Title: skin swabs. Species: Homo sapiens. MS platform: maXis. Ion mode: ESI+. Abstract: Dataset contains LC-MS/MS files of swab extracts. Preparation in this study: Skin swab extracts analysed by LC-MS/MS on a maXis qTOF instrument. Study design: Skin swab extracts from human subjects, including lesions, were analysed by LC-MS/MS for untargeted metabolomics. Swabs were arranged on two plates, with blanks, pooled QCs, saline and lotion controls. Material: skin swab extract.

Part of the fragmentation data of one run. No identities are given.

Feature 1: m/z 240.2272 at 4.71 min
109.102 -- 62
165.159 -- 73
184.173 -- 83
240.229 -- 999

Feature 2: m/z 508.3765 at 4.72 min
117.049 -- 24
146.074 -- 44
147.096 -- 40
150.031 -- 29
177.112 -- 40
185.132 -- 26
190.106 -- 34
190.127 -- 58
193.135 -- 29
205.143 -- 29
234.131 -- 46
242.247 -- 30
270.236 -- 115
271.241 -- 26
294.188 -- 64
340.192 -- 59
343.668 -- 27
459.139 -- 26
463.247 -- 29
464.401 -- 29
492.351 -- 36
508.381 -- 999

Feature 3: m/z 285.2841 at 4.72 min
85.100 -- 571
131.080 -- 441
171.075 -- 350
173.097 -- 474
191.140 -- 467
193.082 -- 422
205.158 -- 422
213.156 -- 389
221.153 -- 487
226.216 -- 629
239.155 -- 545
240.230 -- 999
241.232 -- 525
248.165 -- 545
250.182 -- 675

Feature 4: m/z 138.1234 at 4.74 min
82.063 -- 165
121.098 -- 115
138.125 -- 999

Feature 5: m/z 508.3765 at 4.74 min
172.112 -- 130
177.005 -- 115
177.047 -- 105
187.113 -- 159
190.105 -- 100
197.130 -- 139
205.138 -- 100
234.151 -- 115
254.087 -- 115
254.210 -- 275
264.150 -- 107
270.243 -- 115
278.151 -- 138
294.187 -- 203
337.210 -- 95
340.228 -- 110
435.242 -- 104
451.243 -- 123
504.832 -- 114
505.310 -- 139
506.361 -- 161
508.382 -- 999

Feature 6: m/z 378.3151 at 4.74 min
103.072 -- 70
128.103 -- 65
142.010 -- 52
169.006 -- 47
188.123 -- 60
197.863 -- 56
217.124 -- 58
241.170 -- 86
270.237 -- 62
280.151 -- 81
285.193 -- 66
286.272 -- 167
287.274 -- 59
315.190 -- 84
318.305 -- 53
323.232 -- 54
343.261 -- 55
344.162 -- 53
358.164 -- 44
376.221 -- 54
376.335 -- 245
378.320 -- 999

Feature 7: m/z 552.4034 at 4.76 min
89.057 -- 140
146.083 -- 73
147.102 -- 92
228.123 -- 78
229.140 -- 78
232.128 -- 89
271.243 -- 69
273.083 -- 72
276.148 -- 73
319.996 -- 76
338.224 -- 64
345.198 -- 132
346.090 -- 68
359.219 -- 266
360.232 -- 64
377.174 -- 84
385.021 -- 70
431.953 -- 65
526.993 -- 84
537.381 -- 79
550.361 -- 63
552.405 -- 999

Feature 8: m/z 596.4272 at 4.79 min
133.085 -- 185
146.093 -- 131
161.116 -- 259
191.102 -- 139
228.118 -- 127
233.065 -- 119
254.205 -- 173
273.119 -- 137
273.152 -- 259
281.098 -- 131
299.167 -- 122
337.225 -- 142
345.197 -- 283
346.335 -- 122
357.189 -- 133
361.184 -- 133
385.093 -- 158
386.277 -- 184
390.190 -- 209
391.205 -- 128
582.849 -- 122
596.434 -- 999

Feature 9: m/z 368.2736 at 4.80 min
97.065 -- 307
109.099 -- 282
163.150 -- 290
167.102 -- 999
179.139 -- 402
193.997 -- 328
217.156 -- 319
226.127 -- 323
243.061 -- 274
257.181 -- 290
259.197 -- 274
271.169 -- 344
273.189 -- 274
303.208 -- 510
315.196 -- 282
321.209 -- 547
323.231 -- 593
331.187 -- 970
333.208 -- 352
346.179 -- 315
349.202 -- 440
351.212 -- 274

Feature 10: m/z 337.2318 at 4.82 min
109.100 -- 201
121.098 -- 104
123.112 -- 116
135.115 -- 115
147.116 -- 158
179.103 -- 115
193.120 -- 312
201.159 -- 145
245.224 -- 999
246.227 -- 225
255.207 -- 245
256.212 -- 105
271.204 -- 207
273.220 -- 798
274.220 -- 163
291.230 -- 990
292.234 -- 178
301.215 -- 798
302.219 -- 238
317.206 -- 141
319.226 -- 664
320.229 -- 178

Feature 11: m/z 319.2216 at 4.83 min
149.096 -- 96
159.115 -- 91
161.096 -- 90
163.112 -- 89
173.131 -- 75
189.126 -- 74
199.148 -- 270
215.138 -- 274
216.145 -- 94
243.212 -- 118
253.197 -- 87
255.209 -- 497
271.209 -- 353
272.209 -- 170
273.219 -- 937
274.228 -- 94
299.198 -- 111
300.200 -- 80
301.215 -- 204
302.219 -- 80
317.211 -- 999
319.225 -- 438

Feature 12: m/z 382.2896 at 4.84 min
158.037 -- 243
161.134 -- 181
186.997 -- 205
199.148 -- 187
255.242 -- 205
257.149 -- 201
265.042 -- 170
271.214 -- 298
273.222 -- 278
295.195 -- 176
301.221 -- 357
302.156 -- 227
303.197 -- 174
305.212 -- 203
317.209 -- 999
337.234 -- 179
342.172 -- 210
343.191 -- 170
345.205 -- 170
349.209 -- 251
371.172 -- 172
380.187 -- 172

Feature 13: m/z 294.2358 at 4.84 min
119.046 -- 24
131.069 -- 52
145.098 -- 58
157.098 -- 71
175.141 -- 46
183.065 -- 61
220.127 -- 41
230.046 -- 46
259.204 -- 41
277.177 -- 43
277.208 -- 170
278.165 -- 12
294.238 -- 999

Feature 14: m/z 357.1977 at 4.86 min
133.098 -- 36
170.185 -- 66
215.149 -- 70
219.127 -- 42
226.210 -- 34
226.241 -- 53
230.125 -- 61
240.231 -- 93
240.254 -- 68
246.231 -- 53
257.189 -- 52
290.214 -- 63
297.180 -- 84
309.189 -- 54
315.254 -- 71
339.174 -- 49
339.205 -- 32
341.178 -- 66
348.180 -- 29
355.239 -- 63
355.275 -- 62
357.202 -- 999

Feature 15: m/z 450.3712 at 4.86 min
133.085 -- 63
195.118 -- 49
211.074 -- 51
238.257 -- 129
256.261 -- 127
270.232 -- 61
293.155 -- 57
300.249 -- 48
300.282 -- 81
301.284 -- 123
323.196 -- 70
365.660 -- 67
387.228 -- 47
392.206 -- 74
405.162 -- 53
412.301 -- 58
415.280 -- 71
416.186 -- 65
430.304 -- 63
448.299 -- 104
448.362 -- 56
450.378 -- 999

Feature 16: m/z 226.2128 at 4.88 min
163.107 -- 169
181.824 -- 62
183.960 -- 56
220.091 -- 90
226.215 -- 999

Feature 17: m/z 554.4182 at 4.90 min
89.060 -- 24
118.092 -- 23
133.081 -- 20
228.121 -- 36
242.242 -- 37
286.270 -- 52
300.294 -- 25
374.332 -- 31
383.256 -- 20
384.249 -- 23
385.087 -- 22
402.323 -- 26
415.235 -- 27
447.488 -- 22
460.223 -- 22
476.403 -- 33
482.667 -- 20
506.402 -- 37
536.413 -- 24
551.273 -- 33
552.410 -- 122
554.426 -- 999

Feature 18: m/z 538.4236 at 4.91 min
101.091 -- 40
147.098 -- 42
167.099 -- 37
189.112 -- 49
206.054 -- 48
221.140 -- 42
241.177 -- 43
247.174 -- 43
256.091 -- 40
298.090 -- 34
300.292 -- 42
333.165 -- 65
333.196 -- 67
334.165 -- 52
388.337 -- 318
389.336 -- 47
413.082 -- 42
492.285 -- 41
515.210 -- 34
535.409 -- 36
536.355 -- 75
538.427 -- 999

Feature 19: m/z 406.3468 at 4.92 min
78.008 -- 8
133.076 -- 12
177.089 -- 7
184.104 -- 8
212.234 -- 320
213.238 -- 42
214.240 -- 7
231.081 -- 8
233.151 -- 9
241.150 -- 8
242.281 -- 9
254.208 -- 16
256.268 -- 8
271.250 -- 17
299.148 -- 12
317.221 -- 10
318.986 -- 8
332.274 -- 7
346.133 -- 8
364.245 -- 8
404.706 -- 10
406.350 -- 999

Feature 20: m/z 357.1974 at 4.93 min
115.055 -- 81
125.131 -- 55
132.098 -- 72
212.194 -- 47
226.260 -- 78
234.129 -- 70
243.212 -- 53
293.211 -- 81
294.000 -- 55
299.207 -- 47
314.290 -- 53
337.169 -- 52
338.210 -- 78
339.192 -- 89
340.198 -- 58
341.215 -- 58
345.147 -- 56
350.215 -- 92
354.771 -- 72
355.188 -- 134
355.232 -- 189
357.200 -- 999

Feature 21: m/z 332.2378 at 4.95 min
122.010 -- 36
124.065 -- 50
149.062 -- 54
170.117 -- 50
187.114 -- 95
188.126 -- 999
189.123 -- 49
191.137 -- 52
200.147 -- 43
206.118 -- 36
207.140 -- 40
213.123 -- 38
221.116 -- 45
223.145 -- 38
271.208 -- 46
279.247 -- 38
287.191 -- 36
305.210 -- 57
314.234 -- 66
315.196 -- 100
316.199 -- 39
332.239 -- 482

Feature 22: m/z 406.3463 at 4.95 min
115.963 -- 27
157.121 -- 21
157.149 -- 36
165.046 -- 21
183.170 -- 31
184.183 -- 28
211.106 -- 19
212.236 -- 339
213.233 -- 67
262.128 -- 31
265.194 -- 18
285.181 -- 34
300.199 -- 23
301.209 -- 19
323.193 -- 28
323.228 -- 18
349.032 -- 26
352.163 -- 26
354.201 -- 22
364.237 -- 25
376.032 -- 40
406.349 -- 999

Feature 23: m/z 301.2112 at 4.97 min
109.100 -- 83
131.080 -- 81
131.931 -- 63
145.102 -- 175
159.109 -- 54
171.113 -- 70
173.132 -- 115
175.103 -- 80
185.129 -- 51
193.121 -- 124
199.145 -- 134
200.147 -- 55
205.128 -- 57
207.135 -- 61
217.120 -- 97
239.186 -- 64
240.227 -- 141
245.143 -- 93
255.210 -- 273
256.215 -- 157
299.196 -- 194
301.215 -- 999

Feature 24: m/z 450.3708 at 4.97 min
121.102 -- 35
129.090 -- 57
175.144 -- 30
183.177 -- 24
211.970 -- 38
212.237 -- 194
213.240 -- 52
238.088 -- 29
247.168 -- 52
253.127 -- 37
270.273 -- 43
271.116 -- 34
287.235 -- 31
343.142 -- 28
402.210 -- 26
406.327 -- 39
407.159 -- 35
408.218 -- 37
432.011 -- 63
439.281 -- 31
447.278 -- 25
450.377 -- 999

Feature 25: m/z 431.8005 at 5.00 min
117.085 -- 326
133.087 -- 479
145.117 -- 293
147.099 -- 999
151.094 -- 271
165.169 -- 274
177.111 -- 307
178.118 -- 326
216.200 -- 318
218.137 -- 322
228.116 -- 728
253.120 -- 285
265.158 -- 370
315.222 -- 326
325.223 -- 388
356.773 -- 410
393.044 -- 274
397.272 -- 285
415.259 -- 933
416.293 -- 344
429.211 -- 688
430.286 -- 282

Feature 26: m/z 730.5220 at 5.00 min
75.042 -- 92
117.091 -- 98
133.086 -- 248
221.136 -- 125
230.245 -- 145
237.036 -- 101
246.073 -- 103
265.180 -- 110
291.164 -- 106
342.115 -- 112
353.222 -- 152
375.210 -- 235
379.233 -- 100
388.231 -- 115
397.207 -- 103
418.345 -- 149
503.298 -- 114
512.350 -- 105
537.209 -- 99
695.375 -- 108
704.361 -- 154
730.531 -- 999

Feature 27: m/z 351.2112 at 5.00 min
107.083 -- 215
149.092 -- 155
167.104 -- 999
183.111 -- 109
187.144 -- 84
189.092 -- 98
192.090 -- 129
201.975 -- 93
209.062 -- 98
243.210 -- 129
253.194 -- 97
261.218 -- 138
287.197 -- 327
289.212 -- 107
305.220 -- 120
307.225 -- 637
315.199 -- 188
317.207 -- 482
318.206 -- 84
333.208 -- 566
335.218 -- 587
349.182 -- 177

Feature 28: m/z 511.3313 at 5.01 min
89.057 -- 98
121.102 -- 87
159.114 -- 107
214.120 -- 85
228.155 -- 72
232.142 -- 87
271.287 -- 70
299.207 -- 70
382.270 -- 71
407.334 -- 78
431.297 -- 120
445.365 -- 71
446.112 -- 82
455.285 -- 83
462.290 -- 86
467.137 -- 82
467.260 -- 71
494.378 -- 120
508.390 -- 76
508.830 -- 117
509.348 -- 112
511.338 -- 999

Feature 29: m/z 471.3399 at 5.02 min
125.095 -- 370
127.073 -- 391
176.158 -- 359
177.091 -- 387
187.148 -- 713
191.178 -- 346
201.165 -- 801
215.155 -- 359
219.164 -- 427
241.037 -- 346
248.163 -- 403
262.186 -- 479
293.225 -- 415
343.266 -- 362
379.335 -- 423
407.331 -- 737
408.327 -- 399
431.258 -- 354
432.283 -- 354
435.328 -- 753
452.771 -- 411
453.335 -- 999

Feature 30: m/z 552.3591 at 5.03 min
149.021 -- 367
149.080 -- 20
193.048 -- 999
194.052 -- 88
195.046 -- 22
225.052 -- 20
341.064 -- 86
342.061 -- 26
359.071 -- 51
385.089 -- 550
386.093 -- 123
387.095 -- 25
511.333 -- 83
512.344 -- 44
533.105 -- 145
534.108 -- 51
535.119 -- 24
552.361 -- 36
